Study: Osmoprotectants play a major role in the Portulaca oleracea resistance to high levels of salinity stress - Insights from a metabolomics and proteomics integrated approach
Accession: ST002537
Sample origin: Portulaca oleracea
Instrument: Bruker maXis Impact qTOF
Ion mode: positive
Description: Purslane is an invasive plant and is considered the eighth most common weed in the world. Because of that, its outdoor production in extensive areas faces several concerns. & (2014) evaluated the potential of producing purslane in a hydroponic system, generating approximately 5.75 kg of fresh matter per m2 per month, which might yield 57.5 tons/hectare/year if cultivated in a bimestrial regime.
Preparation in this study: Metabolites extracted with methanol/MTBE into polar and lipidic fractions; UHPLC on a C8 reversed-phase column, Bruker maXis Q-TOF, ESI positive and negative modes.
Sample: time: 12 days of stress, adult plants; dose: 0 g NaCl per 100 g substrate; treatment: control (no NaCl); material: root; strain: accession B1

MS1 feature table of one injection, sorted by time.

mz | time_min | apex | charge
96.0 | 9.76 | 2.1e3 | -
142.0 | 9.76 | 1.8e3 | -
119.1 | 9.77 | 1.7e3 | -
98.5 | 9.77 | 1.5e3 | -
186.0 | 9.81 | 1.4e3 | -
105.0 | 9.87 | 1.5e3 | -
119.1 | 9.87 | 1.2e3 | -
225.1 | 9.90 | 1.4e3 | -
186.2 | 9.97 | 1.3e3 | -
149.0 | 9.99 | 1.4e3 | -
225.1 | 10.04 | 1.5e3 | -
218.0 | 10.06 | 1.1e3 | -
203.0 | 10.07 | 1.4e3 | -
119.1 | 10.12 | 1.6e3 | -
149.0 | 10.15 | 2.0e3 | -
186.0 | 10.16 | 1.5e3 | -
96.5 | 10.16 | 1.4e3 | -
203.0 | 10.20 | 1.4e3 | -
105.0 | 10.23 | 1.1e3 | -
225.1 | 10.27 | 1.4e3 | -
99.5 | 10.29 | 1.5e3 | -
149.0 | 10.30 | 2.0e3 | -
119.1 | 10.34 | 1.5e3 | -
225.1 | 10.35 | 1.4e3 | -
160.0 | 10.36 | 1.4e3 | -
149.0 | 10.38 | 1.6e3 | -
105.0 | 10.38 | 1.2e3 | -
186.0 | 10.40 | 1.6e3 | -
96.5 | 10.41 | 1.2e3 | -
225.1 | 10.45 | 1.4e3 | -
119.1 | 10.47 | 1.5e3 | -
105.0 | 10.51 | 1.6e3 | -
186.0 | 10.53 | 1.6e3 | -
218.0 | 10.53 | 1.5e3 | -
108.5 | 10.57 | 1.2e3 | -
103.1 | 10.59 | 1.7e3 | -
225.1 | 10.61 | 1.5e3 | -
99.5 | 10.66 | 1.2e3 | -
88.0 | 10.68 | 1.2e3 | -
105.0 | 10.75 | 1.8e3 | -
225.1 | 10.75 | 1.4e3 | -
108.5 | 10.77 | 1.9e3 | -
103.1 | 10.79 | 1.6e3 | -
99.5 | 10.84 | 1.4e3 | -
225.1 | 10.86 | 1.4e3 | -
149.0 | 10.89 | 1.2e3 | -
96.5 | 10.91 | 1.6e3 | -
160.0 | 10.91 | 1.4e3 | -
218.0 | 10.99 | 1.2e3 | -
99.5 | 11.03 | 1.7e3 | -
96.5 | 11.04 | 1.6e3 | -
225.1 | 11.04 | 1.5e3 | -
160.0 | 11.04 | 1.5e3 | -
114.0 | 11.04 | 1.3e3 | -
105.0 | 11.05 | 1.3e3 | -
108.5 | 11.07 | 2.1e3 | -
119.1 | 11.10 | 1.8e3 | -
114.0 | 11.10 | 1.2e3 | -
225.1 | 11.14 | 1.4e3 | -
218.0 | 11.16 | 1.3e3 | -
423.2 | 11.17 | 1.4e3 | -
149.0 | 11.19 | 1.4e3 | -
225.1 | 11.24 | 1.7e3 | -
96.5 | 11.27 | 1.6e3 | -
160.0 | 11.35 | 2.0e3 | -
149.0 | 11.36 | 1.3e3 | -
98.0 | 11.44 | 1.5e3 | -
218.0 | 11.44 | 1.4e3 | -
160.0 | 11.48 | 1.8e3 | -
114.0 | 11.49 | 1.4e3 | -
119.1 | 11.50 | 1.8e3 | -
98.0 | 11.50 | 1.4e3 | -
102.1 | 11.55 | 1.4e3 | -
149.0 | 11.58 | 1.5e3 | -
225.1 | 11.59 | 1.5e3 | -
244.2 | 11.59 | 1.2e3 | -
105.0 | 11.67 | 1.9e3 | -
149.0 | 11.69 | 1.4e3 | -
98.0 | 11.73 | 2.0e3 | -
96.5 | 11.78 | 2.2e3 | -
103.1 | 11.81 | 1.9e3 | -
119.1 | 11.82 | 2.0e3 | -
177.0 | 11.84 | 1.3e3 | -
218.0 | 11.88 | 1.5e3 | -
103.1 | 11.94 | 1.6e3 | -
106.0 | 11.97 | 1.3e3 | -
225.1 | 12.01 | 1.4e3 | -
119.1 | 12.05 | 1.7e3 | -
98.0 | 12.12 | 2.2e3 | -
225.1 | 12.12 | 1.2e3 | -
119.1 | 12.15 | 1.5e3 | -
105.0 | 12.19 | 2.0e3 | -
109.5 | 12.19 | 1.3e3 | -
225.1 | 12.19 | 1.3e3 | -
159.0 | 12.22 | 1.7e3 | -
103.1 | 12.24 | 1.5e3 | -
132.0 | 12.25 | 1.3e3 | -
149.0 | 12.26 | 1.5e3 | -
119.1 | 12.28 | 1.5e3 | -
105.0 | 12.28 | 1.7e3 | -
